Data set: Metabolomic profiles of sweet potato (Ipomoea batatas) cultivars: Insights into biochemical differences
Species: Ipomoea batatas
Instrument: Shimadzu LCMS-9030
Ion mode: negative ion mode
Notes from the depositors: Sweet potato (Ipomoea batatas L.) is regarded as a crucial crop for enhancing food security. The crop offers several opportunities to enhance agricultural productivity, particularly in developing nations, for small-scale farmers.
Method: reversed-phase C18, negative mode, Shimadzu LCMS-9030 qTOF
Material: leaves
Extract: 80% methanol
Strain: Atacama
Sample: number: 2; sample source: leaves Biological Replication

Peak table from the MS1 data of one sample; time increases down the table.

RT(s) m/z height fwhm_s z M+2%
434 447.725 9.3e3 11 - -
434 447.748 7.9e3 12 - -
434 447.776 7.5e3 6 - -
434 447.871 5.5e3 11 - -
434 447.919 4.8e3 12 - -
434 448.741 4.6e3 11 1 -
435 447.672 7.3e3 10 - -
435 448.041 6.4e3 11 2 -
435 447.850 6.9e3 10 - -
435 448.014 5.8e3 10 2 -
436 185.022 4.2e3 11 - -
436 869.498 4.4e4 11 1 -
437 918.499 1.2e4 11 - -
437 610.092 8.3e3 11 1 34
438 547.178 6.7e4 11 1 -
438 891.480 2.1e4 12 - -
438 608.095 8.1e3 12 - -
438 280.173 6.9e3 8 - -
438 540.137 8.5e3 8 1 41
438 521.163 2.5e4 12 1 -
438 566.153 2.0e4 11 1 39
438 892.483 9.7e3 13 - -
438 549.181 8.5e3 11 - -
438 530.176 6.1e3 7 - -
438 572.118 4.9e3 7 1 72
439 377.143 8.2e3 6 1 -
439 588.181 5.5e3 13 - -
439 515.240 3.3e4 17 - -
439 447.651 4.4e3 7 - -
439 396.118 1.2e4 7 1 -
439 447.593 4.8e3 4 - -
439 448.766 4.1e3 12 - -
440 583.228 5.0e3 17 1 -
440 638.366 4.4e3 6 - -
440 339.201 1.8e4 12 1 -
440 435.253 1.1e4 11 - -
441 516.244 8.8e3 17 - -
441 398.115 5.2e3 7 - -
443 421.237 5.2e5 16 1 -
443 865.464 7.1e3 11 1 -
443 843.482 1.0e4 12 1 -
443 519.214 5.8e3 16 - -
444 490.228 4.9e3 12 - -
444 489.225 2.0e4 13 - -
446 811.500 5.0e3 18 1 -
447 809.500 1.0e4 18 1 -
447 819.529 3.4e4 16 1 18
448 878.408 4.4e3 14 1 -
449 845.497 5.7e3 4 1 -
450 877.404 8.1e3 14 - -
450 867.480 5.3e3 4 1 -
450 893.495 5.0e3 5 1 -
450 871.510 6.7e3 5 - -
450 523.178 1.5e4 9 1 -
450 521.230 6.1e3 9 - -
451 423.253 5.0e5 11 1 4
451 255.233 5.9e3 9 - -
451 255.176 1.0e4 4 - -
451 847.513 8.5e3 5 - -
452 491.240 2.3e4 12 1 -
453 353.249 5.9e3 6 - -
453 559.228 4.7e3 12 - -
454 635.253 6.5e3 6 1 14
456 715.372 8.0e3 8 1 14
456 255.172 6.9e3 1 - -
456 840.503 4.5e3 20 - -
456 398.133 6.5e3 5 1 43
457 379.159 1.1e4 5 1 10
461 449.268 1.6e5 9 1 5
461 517.256 1.0e4 9 1 -
461 549.194 4.6e3 9 1 -
463 839.499 8.4e3 25 - -
466 837.485 1.7e4 14 1 -
471 355.159 7.7e3 6 - -
476 709.338 6.3e3 10 - -
480 619.258 8.6e3 7 - -
480 959.598 6.8e4 11 1 19
480 913.592 7.3e3 11 1 -
481 949.569 2.5e4 10 1 51
482 473.284 3.6e4 6 1 -
482 134.894 6.4e3 10 - -
482 409.312 1.1e4 6 1 -
482 311.202 5.7e3 6 1 -
483 115.920 1.2e4 15 - -
483 475.285 9.2e3 12 - -
483 100.933 9.5e3 24 - -
483 193.051 4.6e3 8 1 -
483 116.928 9.5e3 129 - -
483 144.923 6.5e3 39 - -
487 591.263 1.1e4 5 1 12
492 403.286 7.2e3 6 1 -
505 738.509 5.7e3 25 - -
506 736.494 5.5e3 15 - -
509 451.284 6.3e3 18 - -
509 776.547 7.1e3 18 1 44
509 477.300 5.9e3 10 1 11
510 409.312 4.2e3 8 - -
510 872.522 5.5e3 17 1 -
510 787.579 4.9e3 18 - -
511 786.576 9.9e3 19 - -
531 817.505 1.2e4 27 - -
532 815.501 6.0e4 27 1 -
534 409.312 4.6e4 7 1 5
535 821.544 4.3e3 12 1 -
543 431.318 3.2e4 7 1 6
557 840.504 4.4e3 15 - -
559 839.500 8.0e3 16 - -
566 355.322 1.2e4 6 1 -
567 961.613 8.5e3 10 1 -
568 832.508 8.9e3 26 1 13
571 831.505 1.8e4 25 - -
572 756.528 4.3e3 6 - -
598 738.509 4.7e3 16 - -
605 832.617 4.6e3 15 - -
609 974.555 8.5e3 8 1 -
610 982.585 6.6e4 8 1 -
610 971.553 3.6e4 8 1 -
610 981.582 1.2e5 8 - -
610 973.553 1.9e4 7 - -
611 935.576 1.2e4 8 1 -
622 750.515 1.9e4 14 1 -
622 758.544 7.3e4 14 1 13
622 844.491 1.3e4 13 1 23
623 748.515 4.4e4 14 1 -
623 712.539 2.1e4 14 1 13
623 810.514 6.1e3 16 1 -
623 826.532 5.4e3 15 - -
625 705.452 8.1e3 27 - -
626 814.643 4.1e3 20 - -
627 706.455 4.2e3 25 - -
627 860.649 9.9e3 22 - -
628 850.620 6.7e3 22 - -
628 861.652 5.3e3 20 - -
631 817.505 9.9e3 20 - -
632 815.500 4.5e4 23 1 -
632 693.452 4.2e3 26 - -
637 819.528 7.2e3 8 1 -
651 987.628 5.1e3 12 - -
662 819.526 4.4e3 9 - -
663 832.508 5.1e3 15 - -
664 831.505 1.1e4 14 - -
665 983.597 9.5e3 9 1 -
696 336.859 9.3e3 15 - -
698 190.928 1.1e4 24 - -
700 146.938 8.1e3 23 - -
701 307.856 5.5e3 29 - -
